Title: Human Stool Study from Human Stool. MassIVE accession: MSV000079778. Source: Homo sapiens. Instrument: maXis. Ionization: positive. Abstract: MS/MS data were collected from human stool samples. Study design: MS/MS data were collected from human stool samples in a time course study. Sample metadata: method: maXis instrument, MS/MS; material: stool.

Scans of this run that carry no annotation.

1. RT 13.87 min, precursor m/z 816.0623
intermediate (8-33%): 157.106	186.127	215.155	255.160	313.208	331.201	505.330	622.429	737.500
dominant (>33%): 816.060

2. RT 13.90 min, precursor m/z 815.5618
minor (<8%): 157.122	186.123	389.247	390.253	447.289	505.337	563.376	621.414	679.452
dominant (>33%): 815.563

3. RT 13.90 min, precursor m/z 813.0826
dominant (>33%): 117.092	157.102	175.130	186.125	215.150	371.240	389.253	447.295	505.332	795.537

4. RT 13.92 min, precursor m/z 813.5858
dominant (>33%): 117.090	186.124	313.199	331.209	389.253	505.334	564.386	622.439	679.458	737.507

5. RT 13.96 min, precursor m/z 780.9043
dominant (>33%): 117.090	380.249	409.269	438.287	438.794	447.295	467.308	496.328	505.333	525.355

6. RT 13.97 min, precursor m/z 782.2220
dominant (>33%): 175.133	186.126	380.247	409.274	438.289	447.295	467.313	467.812	496.329	525.358

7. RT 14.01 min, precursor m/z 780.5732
dominant (>33%): 186.124	380.246	409.266	409.768	438.290	447.294	467.308	467.812	496.833	525.351

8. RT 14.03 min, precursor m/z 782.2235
dominant (>33%): 117.092	175.133	409.271	438.288	467.310	467.811	496.334	525.349	554.370	737.508

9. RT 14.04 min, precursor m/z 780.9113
dominant (>33%): 380.251	389.253	438.287	447.296	467.310	496.334	496.831	525.349	554.369	621.416

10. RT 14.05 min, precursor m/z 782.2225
dominant (>33%): 380.245	409.266	438.289	447.288	467.312	496.330	496.831	525.348	679.458	737.500

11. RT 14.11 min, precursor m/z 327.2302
intermediate (8-33%): 133.097	186.224	230.861	235.886	238.875	243.258	256.265	267.266	280.163
dominant (>33%): 327.231

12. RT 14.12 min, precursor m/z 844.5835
intermediate (8-33%): 186.128	215.147	244.170	291.223	505.335	506.336	563.376	738.508	813.485
dominant (>33%): 844.582

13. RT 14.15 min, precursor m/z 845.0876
minor (<8%): 175.130	244.161	447.299	621.420	679.466
intermediate (8-33%): 157.121	505.332	506.340	680.460
dominant (>33%): 845.085

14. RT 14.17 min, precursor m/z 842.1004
dominant (>33%): 157.102	175.136	186.126	389.255	447.298	505.341	621.413	679.463	738.516	795.547

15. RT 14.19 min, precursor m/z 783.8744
minor (<8%): 157.103	186.126	409.769	467.306	525.348	554.369	737.508
intermediate (8-33%): 409.265	438.289
dominant (>33%): 783.873

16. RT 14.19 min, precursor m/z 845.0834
minor (<8%): 117.091	233.174	331.208	448.296	487.303	563.378	621.426	679.450	680.458
dominant (>33%): 845.088

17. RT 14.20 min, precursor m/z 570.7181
dominant (>33%): 117.091	172.150	229.103	315.190	327.224	396.337	438.802	496.224	568.568	570.719

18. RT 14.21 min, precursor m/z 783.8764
minor (<8%): 389.250	467.814
intermediate (8-33%): 380.248	409.272	438.289	467.311	496.331	525.353	554.879
dominant (>33%): 783.875

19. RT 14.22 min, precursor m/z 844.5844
minor (<8%): 117.091	157.102	389.248	447.294	505.337	563.378	621.417	679.463	737.500
dominant (>33%): 844.585

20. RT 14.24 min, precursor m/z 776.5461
dominant (>33%): 186.122	409.266	409.770	438.291	447.297	467.310	496.331	496.836	525.352	583.396

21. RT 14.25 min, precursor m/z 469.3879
intermediate (8-33%): 144.076	159.068	160.989	166.094	171.129	173.098	329.169	449.417	467.522
dominant (>33%): 469.386

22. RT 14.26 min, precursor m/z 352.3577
minor (<8%): 112.118	114.127	116.031	121.097	188.080	259.073	259.176	267.111	300.113
dominant (>33%): 352.359

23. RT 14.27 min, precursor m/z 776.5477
dominant (>33%): 175.135	186.124	380.246	409.266	438.289	447.290	467.309	496.328	525.354	554.372

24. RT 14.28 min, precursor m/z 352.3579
minor (<8%): 180.113	218.121	222.117	271.288	350.179
intermediate (8-33%): 131.054	186.109	298.349	333.148
dominant (>33%): 352.358

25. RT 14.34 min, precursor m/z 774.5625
dominant (>33%): 117.091	186.124	380.246	389.249	409.261	438.290	467.310	496.328	554.370	679.459

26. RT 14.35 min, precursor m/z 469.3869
intermediate (8-33%): 173.074	199.965	246.193	278.824	301.254	355.246	405.255	449.214	454.348
dominant (>33%): 469.390

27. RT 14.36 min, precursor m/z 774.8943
dominant (>33%): 175.135	186.124	409.266	438.291	438.793	467.818	496.329	496.829	525.355	679.468

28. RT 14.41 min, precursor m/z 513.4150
intermediate (8-33%): 170.059	197.133	207.979	283.189	349.176	374.252	472.240	511.313	511.511
dominant (>33%): 513.419

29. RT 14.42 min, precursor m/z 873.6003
intermediate (8-33%): 118.100	175.132	186.134	215.143	231.154	373.249	672.935	738.490	784.217
dominant (>33%): 873.608

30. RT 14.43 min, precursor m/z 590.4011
intermediate (8-33%): 174.075	178.132	351.224	408.262	438.290	487.321	505.338	584.104	588.552
dominant (>33%): 590.398

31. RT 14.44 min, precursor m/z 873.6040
intermediate (8-33%): 111.840	157.102	157.126	175.134	186.122	215.147	235.200	447.297	563.386
dominant (>33%): 873.599

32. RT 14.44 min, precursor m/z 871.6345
dominant (>33%): 97.066	117.090	244.165	371.240	390.266	447.286	679.460	738.498	783.560	854.579

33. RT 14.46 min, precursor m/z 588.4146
dominant (>33%): 110.100	186.131	197.122	389.253	395.198	409.269	447.300	448.294	496.337	563.379

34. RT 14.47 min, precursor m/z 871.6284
dominant (>33%): 117.091	137.103	157.107	186.125	186.999	234.180	313.189	505.333	679.464	737.500

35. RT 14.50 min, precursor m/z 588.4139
dominant (>33%): 273.178	313.196	342.210	380.253	389.253	447.289	496.876	545.365	554.815	563.385

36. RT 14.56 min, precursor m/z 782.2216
dominant (>33%): 215.149	351.225	409.773	438.289	447.303	467.809	496.325	505.328	554.370	621.421

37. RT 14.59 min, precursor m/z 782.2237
dominant (>33%): 233.174	247.829	438.292	496.332	525.351	554.380	563.384	583.391	621.411	679.462

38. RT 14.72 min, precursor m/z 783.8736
intermediate (8-33%): 186.130	248.168	273.181	389.256	409.271	438.288	525.856	621.415	729.001
dominant (>33%): 783.874

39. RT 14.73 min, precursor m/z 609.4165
intermediate (8-33%): 176.055	313.200	314.193	350.262	380.247	429.162	467.303	604.449	607.493
dominant (>33%): 609.413

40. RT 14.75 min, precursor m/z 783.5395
intermediate (8-33%): 351.740	371.240	380.256	409.272	496.829	505.337	525.359	679.459	749.714
dominant (>33%): 783.538

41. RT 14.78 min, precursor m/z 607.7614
dominant (>33%): 117.089	313.197	389.250	438.294	438.783	496.327	505.336	546.866	563.372	588.753

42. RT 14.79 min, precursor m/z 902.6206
intermediate (8-33%): 117.091	157.109	177.122	198.114	329.201	563.378	622.411	853.583	895.167
dominant (>33%): 902.622

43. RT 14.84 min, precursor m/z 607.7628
dominant (>33%): 117.094	215.149	323.217	380.252	389.264	409.778	447.287	467.294	467.797	555.143

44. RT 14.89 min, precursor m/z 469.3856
intermediate (8-33%): 153.052	215.105	279.146	341.196	343.263	362.105	418.828	419.475	467.259
dominant (>33%): 469.383

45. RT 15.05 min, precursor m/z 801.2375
dominant (>33%): 380.253	409.321	429.266	438.292	445.284	467.317	554.383	612.909	727.994	748.425

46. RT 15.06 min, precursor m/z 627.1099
dominant (>33%): 187.130	273.253	435.282	438.802	441.968	448.297	467.341	604.396	624.406	625.384

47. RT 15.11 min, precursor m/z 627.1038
dominant (>33%): 282.186	380.744	389.251	438.298	447.290	545.871	563.372	610.303	621.418	624.389

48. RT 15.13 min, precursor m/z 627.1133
dominant (>33%): 115.076	232.134	389.241	408.318	447.295	467.305	505.329	563.380	609.376	621.423

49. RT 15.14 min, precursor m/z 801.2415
dominant (>33%): 117.091	157.105	313.211	351.218	380.254	409.260	438.289	496.331	496.827	737.502

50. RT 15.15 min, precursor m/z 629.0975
intermediate (8-33%): 211.066	215.166	351.227	400.265	447.290	448.284	458.816	505.358	601.960
dominant (>33%): 629.097

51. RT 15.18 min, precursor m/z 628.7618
intermediate (8-33%): 187.122	331.215	351.222	380.240	389.249	438.798	447.292	467.302	604.430
dominant (>33%): 628.765

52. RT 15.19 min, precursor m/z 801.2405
dominant (>33%): 186.122	215.152	380.251	409.266	438.277	447.293	467.317	525.350	525.861	670.471

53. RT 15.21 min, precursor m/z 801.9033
dominant (>33%): 117.089	233.174	247.830	438.286	447.304	554.876	563.386	661.443	728.508	795.557

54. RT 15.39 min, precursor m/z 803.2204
intermediate (8-33%): 215.155	409.268	409.760	438.280	496.317	641.441	679.453	699.471	795.113
dominant (>33%): 803.222

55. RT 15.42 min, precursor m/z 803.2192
intermediate (8-33%): 186.128	206.138	381.251	389.248	467.299	525.344	554.377	641.419	795.532
dominant (>33%): 803.222

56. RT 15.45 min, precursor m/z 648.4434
intermediate (8-33%): 109.010	139.076	273.181	380.759	389.251	447.296	466.297	467.250	563.364
dominant (>33%): 648.445

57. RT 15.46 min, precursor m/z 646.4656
dominant (>33%): 157.101	273.184	313.200	371.270	438.281	495.322	555.855	563.368	583.383	621.410

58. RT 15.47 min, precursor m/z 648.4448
minor (<8%): 111.116	438.289
intermediate (8-33%): 273.181	351.215	389.259	409.772	438.788	629.405	636.050
dominant (>33%): 648.443

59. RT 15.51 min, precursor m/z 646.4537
dominant (>33%): 251.177	302.207	313.200	351.237	438.294	447.293	466.284	492.049	563.387	643.219

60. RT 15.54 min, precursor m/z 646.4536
dominant (>33%): 215.152	251.080	292.228	331.163	438.291	447.297	467.299	505.355	584.882	621.414

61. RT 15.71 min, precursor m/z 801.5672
dominant (>33%): 380.743	438.292	438.798	447.295	467.811	496.838	525.841	526.384	554.371	679.451

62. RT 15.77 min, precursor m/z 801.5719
dominant (>33%): 175.135	380.756	409.259	438.790	447.277	467.299	467.828	612.911	719.485	795.557

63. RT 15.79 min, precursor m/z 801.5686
dominant (>33%): 175.132	380.253	389.246	467.302	467.824	496.851	525.840	554.872	612.437	680.445

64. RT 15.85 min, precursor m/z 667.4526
intermediate (8-33%): 184.072	314.199	380.249	438.297	487.425	496.335	581.286	583.396	610.351
dominant (>33%): 667.448

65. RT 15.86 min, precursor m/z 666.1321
dominant (>33%): 185.155	255.181	389.253	409.270	437.274	438.281	448.289	467.314	525.846	662.261

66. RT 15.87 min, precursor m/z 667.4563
intermediate (8-33%): 186.117	235.188	389.253	447.298	497.328	548.987	554.852	572.544	648.118
dominant (>33%): 667.459

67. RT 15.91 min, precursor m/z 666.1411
dominant (>33%): 233.181	249.089	331.213	447.296	466.816	496.324	564.372	612.912	622.408	664.489

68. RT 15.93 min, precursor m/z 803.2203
intermediate (8-33%): 157.120	380.248	467.311	505.332	525.350	776.635	787.039	795.524	797.962
dominant (>33%): 803.221

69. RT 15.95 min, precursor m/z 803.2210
minor (<8%): 381.247	468.311
intermediate (8-33%): 379.243	438.275	447.287	467.307	496.326	554.873	641.414
dominant (>33%): 803.224

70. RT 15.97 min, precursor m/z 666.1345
dominant (>33%): 233.170	342.235	389.253	447.275	466.283	505.344	524.845	563.371	620.519	662.287

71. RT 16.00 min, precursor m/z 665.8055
dominant (>33%): 175.133	244.163	313.203	380.259	389.257	467.304	496.829	505.335	551.317	585.953

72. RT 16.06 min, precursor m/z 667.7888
minor (<8%): 175.138	244.162	380.247	389.256	409.271	438.280	447.294	467.817	505.336
dominant (>33%): 667.789

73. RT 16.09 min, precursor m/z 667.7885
minor (<8%): 215.163	409.776	447.290	466.289	470.770	563.370	583.386	621.424
intermediate (8-33%): 467.307
dominant (>33%): 667.790

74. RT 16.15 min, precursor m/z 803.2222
minor (<8%): 175.135	186.129	380.244	438.289	447.305	467.818	496.333	526.342
intermediate (8-33%): 226.951
dominant (>33%): 803.219

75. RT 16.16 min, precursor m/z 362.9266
minor (<8%): 162.022	183.956	334.156	361.275
intermediate (8-33%): 107.908	220.177	289.126	305.160
dominant (>33%): 158.963	226.951

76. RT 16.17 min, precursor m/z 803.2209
minor (<8%): 158.966	380.244	389.259	430.914	438.284	438.784	525.838
intermediate (8-33%): 226.952	362.925
dominant (>33%): 803.220

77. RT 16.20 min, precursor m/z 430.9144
minor (<8%): 160.966	163.048	227.954	228.949	268.059	310.328	320.103
intermediate (8-33%): 90.975
dominant (>33%): 158.964	226.954

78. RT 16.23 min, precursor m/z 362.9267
intermediate (8-33%): 90.973	162.121	164.876	167.993	200.871	219.986	250.912	316.104
dominant (>33%): 158.964	226.952

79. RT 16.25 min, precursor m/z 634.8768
minor (<8%): 195.115	228.961	363.004	497.792	542.286	604.329
intermediate (8-33%): 294.940	362.926
dominant (>33%): 158.965	226.953

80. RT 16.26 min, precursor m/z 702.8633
minor (<8%): 176.137	200.952	280.897	296.867	600.774	614.404
intermediate (8-33%): 158.965	294.939	362.926
dominant (>33%): 226.951

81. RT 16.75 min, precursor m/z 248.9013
intermediate (8-33%): 99.000	137.966	148.083	149.101	167.915	168.930	174.895	185.930	206.917
dominant (>33%): 115.959

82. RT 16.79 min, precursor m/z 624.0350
minor (<8%): 331.953	393.971	415.975	455.988	475.991	477.989	558.019	624.029
intermediate (8-33%): 540.007
dominant (>33%): 622.029

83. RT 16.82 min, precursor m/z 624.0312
minor (<8%): 393.971	413.978	415.974	475.992	477.986	541.002	558.016	624.033
intermediate (8-33%): 540.005
dominant (>33%): 622.029
